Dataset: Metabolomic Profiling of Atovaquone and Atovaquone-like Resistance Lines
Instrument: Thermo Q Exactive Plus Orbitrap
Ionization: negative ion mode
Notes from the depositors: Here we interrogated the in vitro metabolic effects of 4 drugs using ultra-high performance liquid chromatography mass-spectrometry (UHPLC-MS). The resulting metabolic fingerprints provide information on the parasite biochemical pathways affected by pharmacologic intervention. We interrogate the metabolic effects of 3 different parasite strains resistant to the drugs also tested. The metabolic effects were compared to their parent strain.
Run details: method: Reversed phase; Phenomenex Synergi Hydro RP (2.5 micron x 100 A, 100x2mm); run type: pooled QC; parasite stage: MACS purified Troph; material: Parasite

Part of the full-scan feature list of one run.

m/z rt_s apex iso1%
554.123 775 1.1e6 19
129.019 775 2.2e6 5
145.051 778 1.1e6 6
338.067 778 2.2e6 11
354.062 781 1.7e6 11
191.093 782 3.2e6 8
228.197 783 2.8e6 14
169.048 783 2.7e6 7
190.054 783 1.8e6 7
161.082 783 1.1e6 8
245.034 786 8.0e5 -
382.101 786 8.9e5 15
402.011 791 8.6e5 9
143.071 793 9.3e5 9
115.004 794 2.7e6 4
246.062 796 7.5e6 10
191.020 796 5.0e6 7
230.176 796 1.1e6 -
275.017 797 6.2e6 7
131.071 800 1.6e6 5
271.119 800 1.1e6 13
604.070 802 1.4e6 17
399.010 802 1.1e6 9
565.048 803 1.5e7 17
184.986 804 1.6e7 3
338.989 804 1.1e7 7
370.979 804 2.5e6 8
368.999 804 1.7e6 8
606.074 805 8.1e6 19
297.134 805 2.4e6 18
357.156 805 1.5e6 20
202.036 805 7.5e5 8
290.968 807 8.5e5 6
742.069 809 9.8e6 24
232.046 809 4.6e6 9
168.991 811 1.3e6 -
201.077 811 1.0e6 9
320.978 811 9.4e5 -
298.070 813 1.4e7 10
115.040 813 1.3e6 6
663.086 813 8.4e5 21
246.062 814 2.3e7 10
440.133 814 8.7e5 19
402.995 815 3.1e6 9
442.017 815 1.7e6 10
344.029 817 1.4e6 9
396.037 817 1.3e6 10
194.927 819 1.1e7 0
216.909 819 1.2e6 -
264.942 819 3.9e6 3
166.975 820 3.1e6 3
173.082 820 5.1e6 9
154.966 822 1.1e6 -
304.079 823 1.1e6 11
111.082 823 1.0e6 9
214.181 826 1.1e7 13
155.071 826 7.2e6 9
158.119 826 7.8e5 -
175.097 827 7.7e6 9
161.082 828 1.3e6 7
276.988 832 1.4e7 6
303.083 832 1.7e6 11
704.018 832 8.1e5 14
145.087 833 3.4e7 8
426.022 833 2.1e7 11
227.090 835 1.1e6 11
143.035 835 9.5e6 6
422.088 837 2.3e6 14
305.045 841 4.0e6 11
169.048 843 1.8e6 7
286.239 847 7.0e6 18
111.082 852 1.3e6 8
127.076 852 1.1e6 -
341.039 852 8.0e5 11
172.098 853 8.8e5 9
305.045 860 1.2e7 11
121.029 860 2.0e6 8
171.066 860 9.2e5 8
320.062 861 8.0e6 12
342.044 862 7.6e5 12
357.156 862 3.6e7 20
297.134 862 1.8e7 16
343.140 862 2.2e6 18
385.187 862 1.5e6 21
335.108 862 1.4e6 15
302.052 862 9.5e5 12
208.134 863 1.5e6 12
129.056 864 9.0e5 7
159.102 868 2.1e8 9
319.213 868 1.2e7 18
241.106 868 5.6e6 10
341.195 868 4.5e6 17
327.198 868 2.1e6 15
205.105 868 1.7e6 8
203.110 868 1.4e6 -
157.087 870 6.8e6 6
457.245 871 1.3e7 26
165.019 871 5.1e6 9
455.229 871 8.0e5 22
357.156 873 4.2e7 19
297.134 873 1.9e7 16
155.072 873 4.5e6 8
385.187 873 1.5e6 18
286.239 874 3.9e6 17
443.229 874 2.4e6 23
305.197 876 1.5e6 17
227.090 877 1.6e6 9
145.087 877 4.0e7 8
144.067 878 2.6e6 5
187.097 878 1.0e6 9
388.271 878 7.9e5 21
345.276 880 9.7e5 21
173.082 881 3.9e6 9
288.182 882 4.2e6 15
610.113 882 2.8e6 20
304.553 885 1.2e6 21
471.223 886 7.7e5 23
457.244 886 5.1e6 26
335.108 886 3.1e6 -
443.229 886 2.5e6 22
334.115 886 1.6e6 -
360.130 886 1.4e6 14
123.618 886 1.3e6 -
439.159 886 9.7e5 -
357.156 887 1.4e8 19
297.134 887 4.8e7 17
603.261 887 1.3e6 40
473.239 887 7.6e5 24
333.111 888 9.6e6 -
175.097 888 6.2e6 9
343.140 888 6.0e6 17
385.187 888 3.6e6 20
171.066 890 1.0e7 8
127.076 890 1.3e6 8
481.977 892 6.5e6 10
156.103 892 1.8e6 -
465.982 892 1.2e6 9
170.082 893 7.0e6 9
187.097 893 1.2e6 10
579.027 893 1.1e6 15
286.934 895 4.2e6 4
115.921 895 1.2e6 -
116.929 896 9.0e5 -
362.920 896 7.9e5 -
552.893 896 1.5e6 6
130.944 896 1.2e6 -
159.066 896 9.7e5 8
264.952 897 2.2e8 4
530.911 897 2.2e7 7
166.975 897 4.7e6 3
162.982 897 9.0e5 -
185.082 898 1.3e6 10
595.276 900 1.3e6 38
297.134 901 4.6e7 16
333.111 901 7.9e6 17
244.155 901 3.6e6 12
388.945 903 1.8e6 8
748.921 903 1.5e6 13
390.048 903 8.1e5 32
744.084 904 1.1e6 26
402.995 904 2.1e6 9
345.133 904 1.2e6 20
482.961 905 3.6e7 10
521.983 906 3.1e6 10
246.941 906 1.6e6 4
771.948 906 1.3e6 16
360.130 906 1.3e6 21
400.945 906 8.3e5 6
154.124 907 9.3e5 11
252.491 908 9.1e5 -
335.099 909 7.5e5 15
426.022 910 2.3e6 11
505.988 911 8.2e7 13
480.982 911 5.7e6 10
264.137 913 8.8e5 13
527.970 917 1.6e6 -
174.113 917 9.2e5 11
288.182 917 2.8e6 15
274.166 917 1.3e6 14
186.114 918 1.3e6 10
198.114 920 1.2e6 11
159.103 920 1.0e7 9
145.087 920 4.2e6 8
214.181 920 2.9e6 13
489.994 920 1.8e6 9
228.160 920 1.3e6 12
275.069 920 1.2e6 14
187.098 921 1.9e6 9
286.239 925 1.3e7 17
141.017 927 3.9e6 -
272.114 929 9.9e5 15
256.228 930 1.0e6 17
297.134 933 1.6e7 17
357.156 933 1.5e7 19
603.262 933 1.4e6 36
343.140 933 1.1e6 18
333.111 934 1.7e6 16
388.271 946 8.3e5 22
319.213 949 5.0e6 18
341.195 949 8.3e5 18
286.239 960 2.3e6 17
357.313 961 1.8e6 22
634.321 967 1.4e6 34
318.154 975 8.4e5 12
445.700 980 1.1e6 48
892.407 981 7.7e5 46
286.239 992 2.7e6 18
406.279 994 1.2e6 19
300.254 994 2.4e7 19
317.244 995 1.9e6 18
459.381 995 8.6e5 27
529.422 1000 1.0e6 30
288.182 1000 7.6e6 15
284.223 1007 1.7e6 17
270.244 1008 4.4e6 17
359.292 1009 8.5e5 20
272.187 1010 1.3e6 15
318.154 1017 8.4e5 13
294.132 1017 8.0e5 14
353.049 1018 7.5e6 21
399.323 1019 1.9e6 25
254.140 1027 2.9e6 14
353.281 1027 1.4e6 22
275.026 1028 2.3e7 11
551.060 1028 1.1e6 23
274.203 1032 1.7e6 15
270.244 1033 3.6e6 17
401.339 1033 1.2e6 23
332.170 1039 2.2e6 12
469.292 1040 3.0e6 26
253.156 1040 1.6e6 13
441.334 1040 9.5e5 25
436.319 1042 1.4e6 -
385.271 1042 9.6e5 20
288.163 1042 7.8e5 15
566.454 1042 7.5e5 -
453.297 1042 4.7e7 28
475.279 1042 9.2e6 26
300.254 1042 6.2e6 18
308.148 1042 3.2e6 15
455.312 1042 1.3e6 26
527.407 1042 7.5e5 30
718.397 1042 7.5e5 38
584.287 1043 1.2e6 38
417.156 1044 1.3e6 26
331.173 1047 1.1e6 -
340.213 1050 1.1e6 19
401.339 1054 1.3e6 23
282.208 1055 2.3e6 17
342.229 1056 9.8e5 18
343.260 1060 1.3e6 20
298.203 1060 1.7e6 18
406.279 1061 1.1e6 18
300.254 1062 1.8e7 19
353.281 1062 9.7e5 -
266.176 1063 7.6e5 17
569.526 1064 1.2e6 34
284.259 1065 3.8e7 19
346.277 1065 4.1e6 19
366.263 1065 1.2e6 18
390.284 1065 1.0e6 18
345.281 1065 9.6e5 -
513.427 1068 1.7e6 32
428.313 1068 9.8e5 25
288.181 1069 7.0e6 15
340.213 1070 2.2e6 20
455.312 1071 2.7e6 27
469.328 1072 1.7e6 26
450.298 1072 9.7e5 24
507.344 1072 9.6e5 30
453.297 1075 6.2e7 27
475.279 1075 9.4e6 26
308.148 1075 2.1e6 -
724.414 1075 8.2e5 -
258.171 1076 2.3e6 13
443.314 1076 1.3e6 26
468.308 1076 8.4e5 24
258.135 1078 1.0e6 13
284.260 1079 1.2e7 18
332.170 1079 1.9e6 13
346.277 1079 1.1e6 18
331.173 1079 9.2e5 10
264.197 1080 8.9e5 15
274.203 1082 1.8e6 16
441.334 1082 1.1e6 26
467.313 1085 1.3e6 27
270.171 1085 2.5e6 16
300.255 1085 1.7e6 18
451.319 1087 8.7e5 26
282.171 1089 1.3e6 16
311.198 1091 3.3e6 17
437.303 1091 1.9e6 27
475.279 1092 8.2e5 26
453.298 1093 3.2e6 26
268.192 1094 8.8e5 16
470.324 1095 8.0e5 24
298.202 1096 7.4e6 18
268.156 1097 1.1e6 16
258.171 1097 1.0e6 14
367.297 1099 9.7e5 23
256.156 1102 9.6e5 14
343.261 1102 8.0e5 19
280.192 1105 1.6e6 17
312.218 1105 1.4e6 18
342.302 1109 1.3e6 21
399.323 1111 1.8e6 23
413.302 1111 9.8e5 23
481.329 1112 9.5e5 28
346.185 1112 9.5e5 13
467.313 1112 7.5e5 27
316.213 1112 1.3e6 17
296.187 1115 6.8e6 18
298.275 1115 1.1e6 18
288.182 1115 2.0e6 15
318.905 1115 9.7e5 6
328.286 1117 1.3e6 21
370.260 1118 1.5e6 22
343.260 1121 2.2e6 19
282.208 1122 3.0e6 18
359.256 1128 9.4e5 20
385.271 1128 5.1e6 21
281.224 1128 3.5e6 16
314.198 1128 8.2e5 15
310.203 1131 5.5e6 18
328.286 1131 1.1e6 22
312.291 1134 4.5e6 21
354.229 1136 2.7e6 20
326.234 1136 9.4e6 20
266.213 1136 2.5e6 18
280.192 1138 3.2e6 16
340.213 1138 1.4e6 19
254.176 1138 1.4e6 16
383.256 1138 8.7e5 22
282.208 1139 3.7e6 16
342.229 1139 2.1e6 19
359.255 1139 8.9e5 19
295.203 1139 7.4e5 17
416.022 1142 7.0e6 10
296.187 1143 5.3e6 16
293.176 1143 2.5e6 20
369.240 1143 1.5e6 23
256.192 1143 1.1e6 14
343.260 1144 1.0e7 20
312.291 1145 3.9e6 21
353.245 1145 2.6e6 21
348.266 1146 2.7e6 22
342.302 1147 1.3e6 23
276.161 1149 1.1e6 19
473.218 1149 1.6e7 29
383.255 1150 1.4e6 22
266.213 1150 1.3e6 17
326.234 1150 3.9e6 19
341.245 1152 1.3e6 20
413.302 1152 1.3e6 23
265.229 1152 3.0e6 17
264.197 1153 1.0e6 17
449.150 1153 8.2e5 19
300.218 1154 1.4e6 16
366.302 1154 8.2e5 23
367.260 1156 3.6e7 22
473.285 1156 1.9e6 21
735.528 1156 1.8e6 45
326.307 1156 2.3e7 22
388.324 1156 3.2e6 20
472.289 1156 1.0e6 -
653.621 1156 8.2e5 44
295.239 1157 1.1e6 19
395.292 1158 2.1e6 24
677.487 1160 1.9e6 42
256.192 1160 1.2e6 17
447.135 1161 3.6e6 21
309.219 1161 2.6e6 18
369.240 1161 1.9e6 22
578.418 1161 1.7e6 33
345.195 1161 1.0e6 17
268.192 1162 7.9e6 16
449.150 1163 8.8e5 22
349.250 1163 7.9e5 23
299.234 1164 1.6e6 17
275.187 1165 1.3e6 16
280.192 1165 1.4e6 18
278.176 1167 9.1e5 17
329.245 1167 8.9e5 20
337.286 1167 2.4e6 21
354.229 1167 1.2e6 21
266.213 1168 2.9e6 17
473.218 1169 1.2e7 29
409.344 1170 3.9e6 26
326.307 1171 1.1e7 22
357.313 1171 1.0e6 23
388.324 1172 1.6e6 22
437.339 1172 1.7e6 28
381.276 1173 1.9e6 23
254.213 1174 9.3e5 17
341.245 1176 7.8e5 19
394.260 1179 1.4e6 24
401.339 1179 1.1e6 24
336.201 1179 3.3e6 13
312.218 1179 2.3e6 20
461.360 1179 2.1e6 27
